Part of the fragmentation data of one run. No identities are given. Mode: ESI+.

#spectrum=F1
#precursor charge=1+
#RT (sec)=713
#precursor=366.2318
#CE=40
mz,height
366.2314,100
338.2366,83
84.9602,66
232.9282,46
158.9278,29
320.2258,21
250.9387,19
336.2211,16
214.9178,14
186.9229,12
204.9335,10
352.8564,9
339.2418,8
176.9382,8
318.2114,8
56.9655,7
240.9103,6
222.8997,5
102.9705,4
215.0023,4
206.9289,4
215.0401,4

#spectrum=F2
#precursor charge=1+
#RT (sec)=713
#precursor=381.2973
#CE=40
mz,height
381.2991,100
236.9212,84
232.9285,71
84.9603,62
158.9280,56
162.9208,56
254.9312,44
250.9388,41
215.1072,40
186.9230,23
366.8790,22
190.9161,20
204.9339,19
214.9183,18
218.9109,18
176.9390,17
208.9260,16
354.2088,14
88.9533,13
180.9319,13
56.9657,12
300.9514,9

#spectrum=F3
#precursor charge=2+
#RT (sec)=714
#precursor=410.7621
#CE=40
mz,height
109.0651,100
97.0652,91
319.1946,76
337.2048,54
502.3291,49
86.0970,37
232.9280,29
69.0706,22
81.0705,22
339.2208,21
504.3437,21
95.0860,19
158.9278,17
321.2097,16
387.1912,15
186.9229,14
163.0156,14
84.9604,13
83.0860,13
125.0000,12
250.9391,12
109.1017,12

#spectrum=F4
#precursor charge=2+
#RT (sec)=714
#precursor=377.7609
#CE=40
mz,height
377.7604,100
98.9758,8
283.1945,8
56.9655,8
232.9283,7
213.7219,6
97.0288,6
158.9964,6
354.2318,5
336.2204,4
233.9320,4
84.9603,4
158.9279,4
214.9182,3
85.0290,3
186.9227,3
398.2757,3
296.7347,2
140.0232,2
57.0707,2
69.0341,2
250.9394,2

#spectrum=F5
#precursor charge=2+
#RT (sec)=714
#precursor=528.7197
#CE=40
mz,height
232.9283,100
84.9603,55
481.9350,54
514.3292,43
250.9386,43
158.9276,40
214.9176,39
575.5031,35
506.1806,30
532.3401,30
86.0969,26
186.9227,26
528.7220,26
310.9159,22
842.5290,20
204.9339,18
216.8859,14
216.8613,13
81.0705,13
505.1791,11
176.9385,11
95.0858,11

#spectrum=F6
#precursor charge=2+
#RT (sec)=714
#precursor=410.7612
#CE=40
mz,height
109.0652,100
97.0653,90
319.1945,82
337.2052,58
502.3295,53
86.0970,35
232.9283,29
339.2213,23
504.3452,20
215.5114,19
69.0707,18
158.9278,17
81.0704,17
95.0860,17
84.9604,15
387.1911,14
321.2096,14
250.9395,14
109.1016,14
123.0807,13
214.9171,13
320.1991,11

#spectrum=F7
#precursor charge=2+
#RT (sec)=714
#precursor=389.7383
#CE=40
mz,height
473.1970,100
136.9314,76
232.9279,68
84.9605,66
455.1844,63
214.7443,61
154.9419,59
214.7048,53
210.9684,48
55.0549,42
69.0704,42
250.9384,38
221.6282,37
172.9520,37
214.9179,37
228.9801,34
158.9273,32
192.9579,25
221.6060,23
97.1013,23
321.2288,23
319.1956,21

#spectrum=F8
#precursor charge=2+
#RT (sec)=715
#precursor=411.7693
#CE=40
mz,height
109.0649,100
97.0651,100
319.1940,59
337.2043,46
339.2203,43
86.0968,41
504.3435,37
502.3285,35
321.2103,26
215.1226,25
69.0704,21
81.0703,19
320.1980,18
503.3348,17
95.0859,16
163.0151,14
123.0806,14
124.9999,13
109.1013,12
338.2070,12
232.9274,12
313.2506,10

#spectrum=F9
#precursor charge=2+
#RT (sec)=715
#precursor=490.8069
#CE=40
mz,height
232.9282,100
468.2172,96
362.8862,49
214.9176,43
250.9389,36
380.8964,34
158.9278,33
319.1943,29
186.9227,28
468.7193,26
84.9601,23
337.2044,19
309.0895,14
204.9332,12
344.8754,11
400.9478,11
350.1662,11
473.1285,9
154.9417,9
95.0858,9
467.2105,8
599.5036,8

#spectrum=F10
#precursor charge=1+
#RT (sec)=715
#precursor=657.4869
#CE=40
mz,height
215.0616,100
300.9745,25
454.2501,10
93.9964,9
270.9917,8
201.9328,8
158.9278,8
224.9918,8
70.9482,7
110.8887,7

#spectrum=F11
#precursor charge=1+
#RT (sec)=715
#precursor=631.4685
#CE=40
mz,height
300.9565,100
521.4608,45
526.0172,44
108.1308,38

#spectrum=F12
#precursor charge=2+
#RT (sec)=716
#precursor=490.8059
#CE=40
mz,height
232.9284,100
468.2173,76
362.8857,48
214.9178,43
250.9389,37
380.8972,32
158.9279,32
186.9228,24
319.1942,23
468.7195,22
84.9602,22
337.2050,14
204.9332,13
309.0891,12
214.4890,12
400.9471,10
344.8746,9
350.1678,8
599.5028,8
95.0862,8
473.1334,8
458.8576,7

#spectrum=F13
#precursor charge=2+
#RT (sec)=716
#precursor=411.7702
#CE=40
mz,height
109.0652,100
97.0653,90
319.1945,61
337.2044,51
86.0970,46
339.2210,46
504.3441,43
502.3281,42
321.2100,26
215.5949,26
69.0705,21
95.0861,18
320.1975,18
503.3331,17
81.0704,17
163.0153,17
232.9286,14
338.2086,13
123.0808,12
109.1016,11
125.0000,11
83.0861,11

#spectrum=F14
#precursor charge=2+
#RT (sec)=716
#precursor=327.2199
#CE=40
mz,height
313.2050,100
331.2153,32
295.1952,22
56.9655,17
327.2241,12
314.2097,10
215.4138,10
232.9284,9
84.9602,9
317.1773,9
312.8966,7
319.1946,7
248.9008,6
298.8828,6
215.4397,5
337.2044,5
158.9281,5
300.9588,5
196.1123,4
250.9394,4
95.0860,4
214.9192,4

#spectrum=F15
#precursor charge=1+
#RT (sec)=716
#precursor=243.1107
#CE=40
mz,height
243.1107,100
84.9603,36
196.9722,20
214.9821,13
182.9558,10
210.9501,10
201.0073,8
229.0752,8
88.9529,6
228.9604,6
182.9975,5
164.9453,5
56.9655,4
229.0010,4
210.9892,4
166.9606,4
214.9610,3
220.8833,3
215.0229,2
197.0110,2
200.9870,2
164.9873,2

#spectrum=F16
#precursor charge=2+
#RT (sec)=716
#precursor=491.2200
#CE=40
mz,height
232.9284,100
468.2173,76
214.9178,45
362.8860,45
250.9390,39
158.9280,37
380.8964,31
468.7192,30
186.9226,28
319.1940,22
84.9603,18
337.2046,15
204.9330,14
344.8760,12
216.4592,12
350.1670,10
473.1273,10
309.0892,10
400.9458,8
81.0704,8
136.9317,7
154.9417,7

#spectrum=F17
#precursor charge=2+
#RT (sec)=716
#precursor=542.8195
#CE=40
mz,height
104.1073,100
232.9284,65
483.2485,58
214.2444,38
214.9174,32
146.9820,30
492.8449,28
474.8325,28
250.9388,26
86.0970,23
282.9036,20
186.9221,17
412.8621,16
529.2972,15
214.2708,15
300.9552,14
158.9281,14
484.2490,13
204.9331,9
380.8959,9
362.8853,9
84.9600,8

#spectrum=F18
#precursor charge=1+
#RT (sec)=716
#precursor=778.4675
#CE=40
mz,height
473.1983,100
136.9310,90
184.0732,87
778.4751,70
154.9417,69
210.9684,65
300.9694,59
172.9528,54
455.1839,52
319.1940,43
228.9796,38
86.0967,33
146.9827,19
192.9591,18
125.0002,17
371.3266,17
273.7599,16
709.2607,15
148.0329,14
78.0076,12

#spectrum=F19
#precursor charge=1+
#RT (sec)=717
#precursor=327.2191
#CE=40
mz,height
313.2050,100
56.9656,25
84.9603,19
295.1943,16
327.2214,11
232.9281,10
158.9278,9
314.2081,8
317.1779,7
319.1940,6
312.9002,6
248.9001,6
71.9523,6
300.9762,5
197.1196,4
298.8827,4
67.0549,3
132.9028,3
95.0858,3
280.8704,3
214.9168,3
250.9388,3

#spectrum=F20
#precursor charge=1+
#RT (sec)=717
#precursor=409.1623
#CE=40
mz,height
232.9282,100
158.9279,58
250.9389,40
84.9602,39
409.1622,38
362.8859,37
214.9177,32
186.9229,25
380.8969,25
204.9331,18
319.1946,16
176.9385,14
337.2047,11
344.8755,9
317.1783,9
246.9438,9
56.9655,5
86.0970,4
222.9425,4
376.9009,4
264.8675,4
264.9539,3

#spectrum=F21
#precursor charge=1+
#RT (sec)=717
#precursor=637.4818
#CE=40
mz,height
637.4813,100
300.9646,33
232.9269,8
250.9393,5
214.9179,4
214.2631,4
52.9486,4
279.9671,4

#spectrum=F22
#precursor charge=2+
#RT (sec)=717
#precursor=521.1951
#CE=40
mz,height
507.1985,100
507.7012,34
232.9277,31
498.1924,28
216.7530,24
184.0738,21
216.7799,20
319.1935,20
104.1070,18
84.9599,18
214.9182,16
337.2036,15
250.9388,14
300.9744,10
158.9274,10
362.8821,9
274.0520,9
290.8549,8
186.9223,7
508.2058,7
498.6942,6
192.8888,6

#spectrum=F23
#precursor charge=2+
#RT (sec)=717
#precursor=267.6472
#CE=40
mz,height
84.9602,100
88.9531,58
136.0617,57
220.9055,44
196.9050,32
178.8944,30
220.9433,29
234.9241,28
252.8939,25
192.9116,25
174.8998,24
238.9159,24
206.9274,22
157.5376,21
270.9052,20
98.9755,19
267.6470,17
216.7643,17
238.9520,16
129.5242,16
104.1072,13
224.9389,12

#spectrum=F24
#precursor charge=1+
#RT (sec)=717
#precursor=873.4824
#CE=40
mz,height
873.4736,100
136.9312,96
154.9413,87
300.9711,70
172.9531,51
298.9842,50
316.9936,40
319.1951,37
337.2071,21
709.9744,17
210.9710,16
334.3152,15
81.0704,14
709.8611,14
255.9888,14
174.2194,13
138.0345,13
108.1236,12
343.3044,12

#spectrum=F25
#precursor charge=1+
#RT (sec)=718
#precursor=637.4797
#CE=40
mz,height
637.4799,100
300.9683,20
214.9172,7
532.7908,5
371.3166,5
232.9295,4
99.9728,4
178.9911,4

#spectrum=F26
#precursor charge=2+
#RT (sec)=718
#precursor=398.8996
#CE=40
mz,height
478.3291,100
319.1945,92
337.2050,67
86.0969,55
339.2202,29
163.0155,22
479.3329,21
321.2103,20
124.9999,19
56.9656,18
320.1968,18
313.2048,14
338.2033,11
215.9096,10
232.9283,10
351.2208,9
71.0737,9
84.9601,7
184.0734,6
366.2304,6
57.0707,5
419.2561,5

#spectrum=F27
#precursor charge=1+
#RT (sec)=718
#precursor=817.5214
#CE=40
mz,height
218.0867,100
817.5203,80
300.9641,26
507.0125,21
79.0848,16
604.4662,15
63.0270,14

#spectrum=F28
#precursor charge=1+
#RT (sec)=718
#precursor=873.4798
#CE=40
mz,height
214.8508,100
873.4816,76
154.9419,64
136.9311,60
298.9850,36
300.9520,27
172.9524,26
319.1935,25
214.8249,23
316.9942,20
280.9749,17
337.2038,16
467.2084,12
439.9963,12
313.2780,10
105.0273,10
81.0704,9
90.0650,9

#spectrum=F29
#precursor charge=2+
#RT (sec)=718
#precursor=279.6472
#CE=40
mz,height
232.9281,100
158.9278,71
214.9176,69
84.9602,49
186.9228,32
250.9387,27
204.9334,16
176.9384,12
213.9191,10
233.9317,6
246.9441,5
215.9215,4
279.6477,3
102.9702,2
222.9434,2
255.9442,2
300.9617,2
140.9175,2

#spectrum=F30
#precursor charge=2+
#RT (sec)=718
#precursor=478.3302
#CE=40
mz,height
478.3316,100
86.0970,42
456.2177,32
163.0155,20
125.0001,14
214.3647,14
232.9290,10
350.1678,7
419.2559,7
71.0737,7
184.0732,6
319.1951,5
250.9398,5
214.9177,4
236.9211,4
337.2074,4
186.9244,4
366.8822,4
309.0912,4
95.0862,4
81.0704,4
84.9603,4

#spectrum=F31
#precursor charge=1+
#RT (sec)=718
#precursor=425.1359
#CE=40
mz,height
425.1353,100
232.9282,71
158.9276,39
84.9601,27
250.9388,25
90.9770,24
214.9180,19
288.9225,19
186.9232,18
204.9339,14
220.9352,12
176.9393,11
300.9674,10
378.8571,8
319.1946,8
246.9429,7
337.2062,6
280.8411,5
132.9027,5
382.8368,5
248.8678,5
250.0540,4

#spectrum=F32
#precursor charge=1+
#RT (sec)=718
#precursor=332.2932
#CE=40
mz,height
332.2926,100
84.9602,58
158.9275,35
232.9286,27
322.8669,20
186.9237,19
204.9338,17
294.8736,16
176.9386,13
276.8620,12
300.9510,10
250.9386,10
318.9132,10
304.8567,9
310.8920,7
56.9655,7
267.9062,7
202.2041,7
57.0702,6

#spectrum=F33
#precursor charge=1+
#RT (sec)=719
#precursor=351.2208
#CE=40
mz,height
319.1944,100
337.2048,77
206.9290,52
160.9235,37
188.9184,31
224.9396,30
90.9771,30
336.8866,29
84.9603,20
282.9049,18
56.9656,16
132.9285,16
178.9338,12
232.9281,11
320.1965,10
351.2185,8
158.9280,8
318.8741,8
218.8684,7
338.2042,7
220.9331,5
322.9152,5

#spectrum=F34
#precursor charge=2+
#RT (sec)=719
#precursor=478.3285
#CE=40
mz,height
478.3318,100
86.0969,40
456.2167,29
163.0154,18
124.9999,13
232.9283,10
216.3446,10
71.0735,8
350.1687,7
419.2525,6
184.0730,5
236.9200,5
158.9279,5
95.0860,5
214.9195,5
319.1967,4
366.8812,4
84.9603,4
181.0276,4
337.2091,3
81.0706,3
186.9245,3

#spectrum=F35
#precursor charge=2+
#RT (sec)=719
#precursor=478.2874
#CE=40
mz,height
86.0969,100
456.2161,53
163.0154,47
124.9999,35
232.9284,23
213.9181,20
158.9278,16
71.0736,14
236.9209,14
419.2538,14
186.9242,13
217.3095,12
338.1687,12
350.1687,12
184.0746,12
300.9639,11
217.2867,11
84.9603,10
95.0860,10
81.0704,10
214.9195,9
319.1964,9

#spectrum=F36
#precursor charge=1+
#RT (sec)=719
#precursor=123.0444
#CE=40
mz,height
106.9438,100
60.9387,48
99.0033,48
113.0193,42
108.9597,39
58.9613,39
123.0443,24

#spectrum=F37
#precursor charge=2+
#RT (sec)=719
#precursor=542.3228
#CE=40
mz,height
542.3223,100
104.1074,92
483.2485,59
232.9283,43
146.9818,29
86.0970,25
474.8329,19
214.9172,18
217.9040,17
250.9385,15
492.8437,14
337.2734,11
282.9055,11
186.9236,8
84.9600,8
158.9290,8
362.8857,7
380.8953,7
300.9530,7
204.9335,6
412.8619,5
217.8782,5

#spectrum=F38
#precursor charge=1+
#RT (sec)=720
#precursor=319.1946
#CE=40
mz,height
319.1938,100
206.9293,34
160.9237,27
214.1230,25
56.9656,25
224.9395,23
84.9600,20
188.9182,15
132.9281,14
178.9340,9
300.9530,9
214.0974,8
110.9753,7
218.8688,6
71.9522,6
158.9279,6
128.9858,6
114.9176,5
232.9273,5
97.9676,4
86.0970,4
220.8840,4

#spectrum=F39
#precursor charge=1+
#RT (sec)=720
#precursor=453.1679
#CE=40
mz,height
453.1664,100
232.9290,14
84.9603,12
158.9283,11
300.9782,6
188.9192,5
206.9284,5
214.9179,5
250.9361,5
176.9387,5
300.9431,4
79.0126,4
160.9238,4
86.0494,3
114.1167,3

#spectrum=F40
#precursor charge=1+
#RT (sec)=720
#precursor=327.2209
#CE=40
mz,height
313.2047,100
56.9655,23
295.1940,17
84.9603,15
300.9546,9
327.2215,9
232.9281,8
314.2083,7
71.9524,7
312.9045,6
158.9279,4
319.1950,4
317.1803,4
197.1202,4
250.9392,3
298.9347,3
298.8825,3
192.9118,3
300.9955,3
132.9032,3
176.9386,2
67.0545,2

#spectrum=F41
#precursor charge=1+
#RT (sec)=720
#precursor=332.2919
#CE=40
mz,height
332.2923,100
84.9604,61
158.9279,41
214.2723,34
300.9456,21
204.9338,20
322.8672,19
232.9278,16
294.8719,15
276.8627,14
250.9386,14
176.9384,13
300.9864,13
57.0704,12
248.8673,12
310.8907,12
305.8971,11
304.8602,11
186.9228,11
293.0931,10
245.8940,10
206.9284,10

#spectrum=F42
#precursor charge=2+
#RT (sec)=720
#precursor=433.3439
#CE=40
mz,height
214.1483,100
433.3436,78
320.9037,28
409.7173,27
300.9720,26
232.9287,23
188.9200,19
282.9239,17
264.9124,17
84.9604,16
206.9300,15
62.4205,13
410.2219,12
294.9232,11
302.8937,11
250.9392,10
158.9282,9
224.9396,9
107.8343,8
420.0162,7
172.9517,6
273.5156,6

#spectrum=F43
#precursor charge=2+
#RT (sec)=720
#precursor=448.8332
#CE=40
mz,height
206.9291,100
188.9185,82
214.1425,64
336.8870,58
224.9395,45
354.8978,42
160.9237,42
232.9285,20
84.9603,18
448.8315,14
318.8774,13
300.9465,13
178.9347,12
154.9421,12
250.9387,11
158.9285,10
214.9177,9
300.9879,8
466.8454,8
132.9283,7
210.9685,7
186.9235,6

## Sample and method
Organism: Triticum aestivum
MS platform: Thermo Q Exactive HF-X Orbitrap
Material: grain
Method: positive polarity, C18
Extract: 80% methanol
Strain: Zhoumai 22
Sample: chromatography: Reversed phase; Thermo Hypersil GOLD C18 (100 x 2.1mm, 1.9um); sample source: wheat grains
Project: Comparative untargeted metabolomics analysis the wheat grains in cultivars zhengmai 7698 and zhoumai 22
